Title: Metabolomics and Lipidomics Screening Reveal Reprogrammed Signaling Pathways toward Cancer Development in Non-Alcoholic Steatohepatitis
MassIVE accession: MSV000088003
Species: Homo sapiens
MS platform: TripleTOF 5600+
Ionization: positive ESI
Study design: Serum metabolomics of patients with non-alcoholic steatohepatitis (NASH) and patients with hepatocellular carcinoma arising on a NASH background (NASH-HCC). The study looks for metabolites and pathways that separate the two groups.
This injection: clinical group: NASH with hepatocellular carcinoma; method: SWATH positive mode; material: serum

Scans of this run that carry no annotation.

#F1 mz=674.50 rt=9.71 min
89.059	7
133.086	20
177.111	10
429.086	7
633.371	12
641.885	11
642.391	7
650.392	15
650.891	12
651.413	6
652.392	18
653.347	7
655.367	14
656.381	6
657.348	100
658.240	7
658.351	33
659.355	18
660.360	7
663.892	17
664.396	17
664.903	9
666.265	6
669.314	10
671.326	17
672.405	34
672.913	13

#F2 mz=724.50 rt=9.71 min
89.060	12
133.087	39
177.111	25
497.253	12
696.386	20
699.281	10
699.407	12
699.922	12
701.387	23
704.887	21
705.388	14
705.892	13
707.364	17
707.927	20
708.427	43
711.299	12
715.352	32
715.854	17
716.440	100
716.935	52
717.263	10
717.365	12
717.444	24
717.949	16
718.390	18
718.898	14
719.408	19
721.418	15

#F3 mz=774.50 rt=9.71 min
133.085	12
177.111	10
743.439	16
750.415	17
751.388	38
751.918	40
752.449	29
757.404	15
758.233	16
758.474	10
759.220	13
759.379	100
759.881	58
760.222	14
760.388	48
760.463	54
760.885	16
760.970	45
761.386	30
761.477	22
762.430	29
762.929	16
763.400	19
763.903	12
766.470	18
770.930	46
771.434	30
771.669	10

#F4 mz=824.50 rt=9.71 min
794.288	23
801.378	25
803.407	100
803.909	67
804.406	40
804.474	35
804.885	27
804.994	43
805.417	42
805.486	23
806.428	39
807.465	43
809.498	28
810.772	33
811.283	23
811.493	23
813.496	28
814.466	30
814.957	35
815.465	49
815.929	30
817.422	29
818.500	37
819.285	21
819.490	22
820.812	21
822.253	29
822.716	22

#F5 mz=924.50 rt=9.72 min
903.553	58
904.034	44
904.799	88
905.065	52
905.320	69
906.271	66
907.287	46
907.801	75
908.554	57
908.816	77
909.305	100
909.562	48
911.331	56
911.808	60
912.081	54
912.313	44
912.556	91
913.071	44
913.567	44
914.315	58
915.061	50
915.561	50
916.562	50
917.549	44
919.544	62
921.297	49
921.557	56
922.557	46

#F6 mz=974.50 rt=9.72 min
943.570	71
947.587	44
951.929	50
952.320	44
953.849	53
954.568	51
956.582	56
956.890	55
957.584	76
958.593	48
958.935	55
959.078	41
959.355	44
960.369	51
960.589	48
961.092	61
962.130	56
962.559	59
964.083	44
964.343	100
965.348	41
965.575	59
968.087	47
968.353	50
968.516	43
970.321	45
970.581	80
971.593	43

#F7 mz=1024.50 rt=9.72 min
992.854	28
1000.576	27
1000.667	19
1001.594	32
1001.843	22
1002.123	18
1002.602	20
1004.617	30
1005.581	24
1005.640	19
1005.988	57
1006.494	100
1007.006	53
1007.500	28
1009.051	21
1011.836	19
1013.615	28
1014.119	20
1015.348	19
1015.864	21
1018.387	20
1018.918	20
1019.815	22
1020.970	17
1021.355	24
1021.525	68
1022.359	17
1022.539	30

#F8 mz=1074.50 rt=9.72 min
1028.881	22
1042.133	21
1047.122	36
1049.379	25
1053.415	100
1054.402	59
1054.591	23
1055.426	35
1056.359	38
1058.959	22
1060.665	19
1062.349	27
1062.655	23
1063.408	44
1063.615	26
1064.013	19
1064.638	19
1065.569	80
1066.033	25
1066.363	25
1066.562	56
1066.800	19
1066.918	32
1067.595	21
1068.404	19
1069.611	43
1070.600	52
1071.434	23

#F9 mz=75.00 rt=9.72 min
51.021	4
53.001	9
53.038	4
56.051	3
58.030	3
59.049	100
60.048	6
60.061	3
60.081	8
61.028	5
69.044	22
70.062	5
72.082	4

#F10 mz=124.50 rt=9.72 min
55.054	4
58.065	67
59.050	16
59.073	18
65.040	13
67.056	3
70.066	8
72.082	16
73.066	14
77.040	8
79.056	4
91.055	13
103.056	3
108.083	9
111.073	4
114.065	3
114.092	3
117.057	5
118.086	100
119.094	6
120.081	4
121.030	7
122.097	6

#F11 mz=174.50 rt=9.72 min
57.069	22
83.083	19
91.054	19
93.058	13
101.095	15
103.045	16
107.047	26
107.068	25
115.055	16
118.083	16
127.046	14
131.076	16
133.061	18
135.044	48
139.076	14
144.073	16
149.022	43
151.112	21
152.065	15
153.075	16
156.036	13
157.098	17
161.103	15
162.111	100
163.039	21
163.128	53
167.103	16
171.102	17

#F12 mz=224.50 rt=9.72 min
73.064	67
79.053	15
91.054	21
93.069	27
117.068	18
119.085	15
121.029	15
131.106	23
145.100	15
146.060	16
149.021	77
151.080	15
159.064	30
165.055	43
177.129	14
183.095	14
203.053	23
205.157	100
206.081	14
206.160	19
207.153	20
207.175	18
208.153	17
217.105	29
217.168	16
219.172	29
220.181	34
222.111	15

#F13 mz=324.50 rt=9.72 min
98.985	20
112.895	34
130.063	19
133.088	38
163.077	28
169.101	19
174.997	29
182.083	20
199.168	23
210.126	20
241.097	22
255.112	57
256.105	37
269.181	19
281.127	25
283.244	28
287.103	37
297.148	22
301.133	100
302.096	35
302.139	24
305.159	18
312.176	31
313.259	21
315.126	49
317.118	60
317.217	19
319.128	27

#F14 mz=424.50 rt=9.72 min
89.059	34
112.893	59
133.085	100
177.110	35
185.114	59
197.078	63
207.030	78
227.121	34
293.138	36
371.114	36
399.262	46
400.253	52
401.179	37
403.185	37
405.164	46
405.219	50
406.242	33
407.165	59
409.180	80
411.232	54
412.288	53
415.251	72
416.204	59
416.256	38
418.308	38
419.212	68
421.200	75
422.235	47

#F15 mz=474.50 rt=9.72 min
89.059	74
131.069	12
133.085	100
147.065	19
177.111	40
195.122	18
221.084	13
239.148	17
283.172	18
327.200	23
341.019	47
342.018	21
371.228	17
415.247	18
429.083	37
445.116	53
446.119	16
447.121	18
452.265	11
453.205	28
459.274	27
463.246	15
467.277	12
469.201	14
469.277	95
470.277	44
471.277	12
472.280	18

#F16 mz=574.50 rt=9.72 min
89.060	31
133.085	70
177.112	28
285.125	20
301.124	26
331.225	24
507.280	15
542.326	15
545.318	25
551.240	18
551.340	18
553.264	30
553.324	37
555.220	16
556.293	16
557.345	32
559.334	35
560.046	18
560.323	19
561.318	18
561.397	16
564.357	29
565.269	34
566.294	20
567.264	36
567.329	16
568.281	23
569.290	100

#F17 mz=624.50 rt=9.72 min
89.060	16
120.080	26
133.085	31
166.087	28
177.111	19
355.068	51
356.073	17
357.066	17
589.344	18
601.267	45
602.272	25
606.381	15
610.184	68
611.182	57
611.324	26
612.184	43
613.194	22
613.318	92
614.323	29
615.308	19
615.448	20
619.388	100
619.483	19
620.248	36
620.394	63
620.745	20
621.255	20
621.387	16

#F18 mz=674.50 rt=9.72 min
89.059	8
133.085	20
177.113	12
283.176	7
429.087	6
633.369	5
650.400	9
650.897	5
651.315	5
651.403	10
652.395	6
653.322	5
655.366	16
656.380	7
657.345	100
658.348	29
659.357	16
660.364	10
661.356	8
662.377	6
663.409	6
663.903	13
664.398	13
669.318	8
671.326	22
672.337	8
672.409	26
672.912	15

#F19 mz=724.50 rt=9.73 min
89.060	18
133.088	35
177.112	19
696.383	23
699.791	14
701.367	39
702.389	21
704.899	36
705.395	27
705.897	19
707.352	13
707.926	60
708.429	46
708.931	16
713.350	21
714.357	14
715.355	62
715.866	22
716.438	100
716.939	92
717.374	27
717.437	39
717.943	16
718.400	33
718.897	16
721.421	16
721.935	13
722.410	18

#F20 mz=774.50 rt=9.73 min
133.086	19
749.484	16
751.400	27
751.943	46
752.437	42
752.956	19
757.375	28
758.225	28
759.228	22
759.372	100
759.877	69
760.378	56
760.459	92
760.968	64
761.385	30
761.466	51
761.960	20
762.412	31
762.922	35
763.417	26
764.435	16
765.473	16
767.434	15
770.929	66
771.435	59
771.932	32
772.437	18
772.947	17

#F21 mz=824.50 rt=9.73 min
796.473	21
801.380	22
803.397	100
803.905	43
804.409	38
804.500	22
804.896	19
804.993	24
805.407	33
806.002	26
806.426	29
807.452	18
808.485	21
811.264	16
811.503	18
811.766	18
814.950	38
815.240	16
815.452	39
815.896	15
817.432	15
817.943	22
818.253	17
818.405	15
818.505	16
821.285	20
821.517	17
821.937	15

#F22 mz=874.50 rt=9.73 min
577.503	49
833.523	38
846.312	40
847.271	37
850.199	62
852.282	37
852.767	44
853.279	72
853.521	100
853.778	58
856.010	48
858.300	62
859.336	47
859.515	42
859.768	59
860.759	37
862.507	73
863.007	36
863.321	60
863.519	38
866.274	36
866.959	41
868.275	68
868.487	39
869.537	41
869.763	55
870.275	44
872.743	41

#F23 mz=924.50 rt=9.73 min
902.308	71
904.565	50
904.825	47
905.326	41
905.563	43
906.545	49
907.059	46
907.290	52
908.063	46
908.561	41
908.823	98
909.062	76
909.292	100
909.563	81
910.299	68
910.529	52
912.068	59
912.527	51
913.388	49
913.539	49
915.069	51
915.815	46
916.573	48
916.817	46
917.473	57
918.566	67
919.351	57
921.826	46

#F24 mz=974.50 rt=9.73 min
935.288	37
936.850	39
946.595	55
946.804	36
947.551	38
952.267	38
955.836	57
956.095	45
956.363	79
956.570	100
959.847	36
960.102	45
961.111	48
961.591	52
962.256	42
963.596	78
964.355	64
964.609	61
964.844	80
965.547	54
966.869	38
967.429	38
967.867	50
968.350	64
968.594	35
969.354	40
971.624	38
972.581	57

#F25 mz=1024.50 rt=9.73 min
992.357	38
993.381	30
994.883	37
1000.588	34
1001.586	34
1002.097	34
1002.344	30
1002.609	34
1004.608	47
1005.384	31
1005.610	27
1005.994	100
1006.116	44
1006.360	31
1006.483	90
1006.986	93
1007.508	37
1008.001	30
1008.841	34
1009.125	28
1012.143	48
1013.059	39
1016.340	40
1016.620	30
1017.043	28
1019.845	36
1021.523	85
1022.846	31

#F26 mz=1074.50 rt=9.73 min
888.332	26
1028.895	35
1046.391	49
1051.150	52
1051.379	36
1052.599	23
1053.094	23
1053.420	100
1054.418	67
1055.399	38
1056.433	35
1056.580	32
1058.373	26
1058.844	40
1062.008	23
1064.255	33
1064.624	41
1065.544	59
1065.608	27
1066.560	47
1066.986	27
1067.378	49
1067.552	40
1068.421	24
1069.560	62
1070.357	40
1070.589	38
1072.614	47

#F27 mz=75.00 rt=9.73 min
53.000	11
53.038	6
55.053	7
57.058	3
58.063	3
58.877	11
59.050	100
60.048	5
60.079	3
60.985	3
61.030	12
65.037	4
67.049	4
69.041	16
70.064	11
72.079	10

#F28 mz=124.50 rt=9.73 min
55.055	4
56.049	5
57.035	5
58.066	50
59.050	9
59.073	18
65.039	11
67.053	5
69.034	3
70.065	6
72.082	14
73.064	15
77.039	7
83.052	3
84.961	3
90.042	3
91.055	10
93.057	6
108.082	4
109.009	6
115.085	5
117.058	6
118.087	100
119.090	12
121.031	8
122.097	5

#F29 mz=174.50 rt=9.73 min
57.069	25
58.064	23
70.064	33
77.040	19
84.959	19
89.060	41
101.097	18
103.043	20
105.068	25
107.047	28
118.083	22
119.087	19
120.080	21
128.062	24
130.083	16
133.065	31
135.044	66
149.023	54
155.108	18
156.042	17
157.092	30
158.094	22
161.063	16
162.112	100
163.037	33
163.132	67
170.096	21
171.111	25

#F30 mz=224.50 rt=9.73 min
73.064	53
77.038	18
91.052	24
93.069	26
119.081	12
121.063	14
129.068	21
131.097	18
137.095	12
142.065	11
145.096	14
146.060	15
147.080	13
147.115	11
149.024	65
155.070	25
159.066	20
165.055	37
177.125	12
188.070	15
203.148	16
204.154	16
205.157	100
207.161	35
217.106	13
219.174	26
220.183	31
222.111	23

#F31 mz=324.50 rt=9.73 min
59.060	21
112.893	34
121.104	23
133.088	24
201.108	25
205.099	34
227.122	30
241.097	46
242.086	24
255.109	20
256.098	22
273.123	30
283.164	22
283.237	32
287.101	35
298.078	19
301.137	100
302.107	24
303.118	37
306.142	24
307.108	22
311.190	20
313.156	26
313.264	31
315.129	29
315.171	24
317.116	29
318.206	20

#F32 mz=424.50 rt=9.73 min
89.060	33
112.895	46
114.895	30
133.088	43
149.025	21
150.033	36
187.100	23
207.030	38
221.085	36
295.105	26
296.096	24
341.031	26
385.160	21
397.247	21
403.089	28
404.207	23
405.148	33
405.259	28
407.222	20
409.176	100
410.190	20
410.289	25
411.342	22
415.253	44
416.224	53
419.170	44
421.228	35
422.214	41

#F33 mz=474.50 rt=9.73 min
89.058	61
133.085	100
177.111	52
195.121	16
221.082	14
221.136	16
239.149	22
283.174	15
327.200	17
341.018	46
342.017	20
343.015	14
371.229	31
415.259	16
429.086	31
430.086	14
445.122	53
446.126	23
447.118	19
453.211	22
459.176	18
459.280	23
462.143	15
466.948	17
469.274	87
470.278	29
471.268	19
472.289	20

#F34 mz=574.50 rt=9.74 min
89.060	32
112.896	23
133.086	92
177.109	33
221.079	24
301.139	25
411.147	22
542.280	32
545.313	31
551.267	40
551.324	33
551.505	28
552.231	33
553.270	24
553.320	28
559.331	67
559.476	26
560.322	100
561.267	22
562.378	25
564.361	41
565.227	32
565.279	28
565.357	24
567.282	35
568.283	24
569.293	94
570.295	29

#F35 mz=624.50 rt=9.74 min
120.081	15
133.086	27
166.087	36
177.112	15
221.082	15
281.052	13
355.074	50
356.071	17
549.306	13
601.262	56
602.269	20
606.372	22
608.378	24
610.186	74
611.188	60
611.314	29
612.187	43
613.183	12
613.323	70
613.424	14
614.328	23
615.322	24
617.479	17
619.389	100
619.756	23
620.255	26
620.386	46
620.754	18

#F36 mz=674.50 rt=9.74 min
89.058	9
133.084	23
177.112	11
341.016	7
429.084	7
643.389	6
647.374	5
650.401	8
650.899	5
651.408	7
652.411	7
655.312	14
656.340	8
657.346	100
658.351	32
658.723	6
659.331	15
659.386	6
660.332	8
661.351	6
663.414	14
663.899	12
664.402	23
669.307	10
671.324	23
672.337	10
672.418	18
672.913	13

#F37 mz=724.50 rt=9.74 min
89.060	24
133.086	48
177.111	32
585.285	18
696.372	16
699.284	17
701.370	68
702.374	30
703.375	26
704.885	41
705.382	27
707.920	53
708.424	63
708.921	28
713.336	23
715.352	60
715.850	29
716.356	45
716.435	100
716.936	97
717.367	32
717.437	45
718.379	39
718.897	26
719.404	21
721.441	21
721.916	17
722.428	19

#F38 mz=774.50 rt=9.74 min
133.084	24
743.442	14
751.403	24
751.935	63
752.449	47
752.964	14
754.430	15
757.361	17
758.235	23
759.226	14
759.383	100
759.879	75
760.394	43
760.458	82
760.867	16
760.961	78
761.386	40
761.464	41
761.972	19
762.411	41
762.920	22
763.424	25
765.446	16
770.923	72
771.283	15
771.425	69
771.924	38
772.431	17

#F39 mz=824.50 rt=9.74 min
794.959	27
795.962	41
796.489	26
797.491	26
801.382	54
802.409	29
803.404	100
803.906	73
804.406	64
804.486	61
804.906	34
804.995	53
805.423	66
805.492	27
805.994	37
806.494	29
807.450	38
809.498	37
810.714	36
814.952	68
815.454	29
815.953	25
816.490	33
817.430	51
817.930	35
818.293	27
818.440	42
822.857	29

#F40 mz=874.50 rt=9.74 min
762.340	53
849.526	52
850.522	67
850.779	63
851.483	61
852.491	98
853.014	100
853.278	70
854.037	91
856.509	65
857.284	76
858.304	92
859.336	50
860.543	55
862.331	70
863.532	48
863.734	50
864.017	76
864.740	48
866.317	68
866.533	66
866.726	61
867.008	48
867.527	59
868.294	57
868.511	68
872.544	57
872.885	55

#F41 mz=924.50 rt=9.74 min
888.338	69
894.288	56
901.538	100
902.322	63
902.819	66
904.367	63
904.559	57
904.814	57
905.328	79
906.249	96
906.908	70
908.070	57
908.307	55
908.560	72
908.822	86
909.056	64
909.317	61
909.572	77
909.808	66
912.046	81
912.327	99
914.774	81
915.539	75
916.573	81
916.801	85
917.060	85
921.416	57
921.817	62

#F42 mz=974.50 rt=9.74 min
951.568	42
952.537	43
953.052	45
953.333	45
954.582	38
956.086	39
957.330	45
957.573	74
959.580	39
959.829	40
960.308	69
960.609	100
961.560	51
962.865	47
963.837	45
964.348	78
964.599	71
964.862	53
966.823	35
967.609	63
967.862	39
968.093	49
968.501	40
968.849	95
969.005	37
969.345	40
969.506	40
972.647	54

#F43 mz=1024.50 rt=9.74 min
991.617	23
1000.257	20
1000.828	21
1001.429	27
1001.575	33
1002.565	20
1004.357	30
1004.627	44
1005.994	58
1006.494	64
1006.595	32
1006.995	27
1007.500	23
1009.605	35
1010.595	19
1011.088	23
1011.387	25
1011.611	27
1012.335	23
1013.798	27
1014.119	19
1016.351	42
1016.615	19
1019.630	22
1020.584	27
1021.516	100
1022.540	32
1022.844	24

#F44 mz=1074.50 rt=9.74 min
112.896	23
888.353	37
1038.639	24
1050.402	30
1051.438	33
1053.109	54
1053.432	78
1053.590	36
1054.431	85
1056.427	60
1057.704	27
1058.662	57
1059.490	51
1060.835	35
1062.376	24
1062.882	24
1063.939	24
1065.351	24
1065.561	70
1066.564	74
1066.995	36
1067.544	24
1068.652	24
1069.591	100
1070.571	61
1071.121	30
1071.563	29
1071.927	27

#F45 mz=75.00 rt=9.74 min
53.001	9
53.036	8
58.065	5
59.051	100
60.045	7
60.079	7
60.984	3
61.038	11
69.043	22
70.063	4
72.081	5

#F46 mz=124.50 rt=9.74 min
55.053	4
57.064	6
58.064	61
59.049	14
59.070	17
60.054	3
60.076	4
65.037	10
67.049	4
70.062	7
72.078	5
73.063	10
77.037	5
84.045	4
86.063	4
91.052	11
93.055	4
104.104	4
107.067	6
109.013	5
114.078	14
116.067	5
117.062	4
118.085	100
119.088	4
121.029	6
121.086	4
122.092	8

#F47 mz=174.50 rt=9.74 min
55.054	19
57.070	22
73.064	17
77.040	20
84.960	18
89.061	31
91.056	18
93.069	16
105.071	20
107.051	37
107.072	22
112.894	17
118.086	26
120.081	17
130.063	17
133.065	21
135.044	48
135.104	18
149.022	59
150.033	16
152.088	18
156.081	15
157.094	19
162.111	100
163.037	25
163.132	36
164.137	18
165.088	16

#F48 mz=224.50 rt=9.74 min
73.064	68
77.039	26
91.054	23
93.070	46
117.064	17
119.084	18
131.105	31
133.098	21
141.003	21
147.080	18
149.023	100
158.025	19
159.063	32
165.052	41
173.084	22
177.125	21
188.068	16
194.104	19
205.158	95
206.163	24
207.160	32
209.143	20
214.087	20
217.108	35
219.056	17
219.175	18
220.179	43
222.113	25

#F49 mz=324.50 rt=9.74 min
111.115	42
112.896	74
133.089	38
161.063	43
177.112	35
191.073	74
197.928	39
205.089	41
231.132	51
241.098	37
255.113	69
256.102	46
257.158	38
279.094	44
283.109	35
283.237	37
287.100	100
289.190	35
300.141	41
301.143	84
302.105	43
305.106	62
306.146	36
309.168	85
311.142	41
313.258	51
317.115	79
321.125	61

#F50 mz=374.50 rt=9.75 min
73.045	25
89.057	19
112.893	34
114.894	24
129.052	19
133.085	26
149.022	100
199.922	26
201.106	28
205.099	29
207.108	23
266.996	54
273.097	19
279.158	41
351.155	65
351.926	19
355.072	93
355.237	20
356.071	23
357.071	27
357.181	29
362.187	27
365.156	28
367.132	31
371.093	40
371.225	23
372.114	31
372.163	20

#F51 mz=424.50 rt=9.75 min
112.897	46
133.084	43
149.026	66
185.116	41
197.082	31
221.084	34
281.058	31
293.141	35
295.110	52
315.259	32
387.097	40
400.346	37
401.226	44
405.193	44
407.138	36
409.177	100
410.197	36
411.197	33
411.314	33
413.251	30
414.274	45
415.248	54
416.193	49
417.142	31
419.144	31
421.177	61
421.229	32
422.246	31
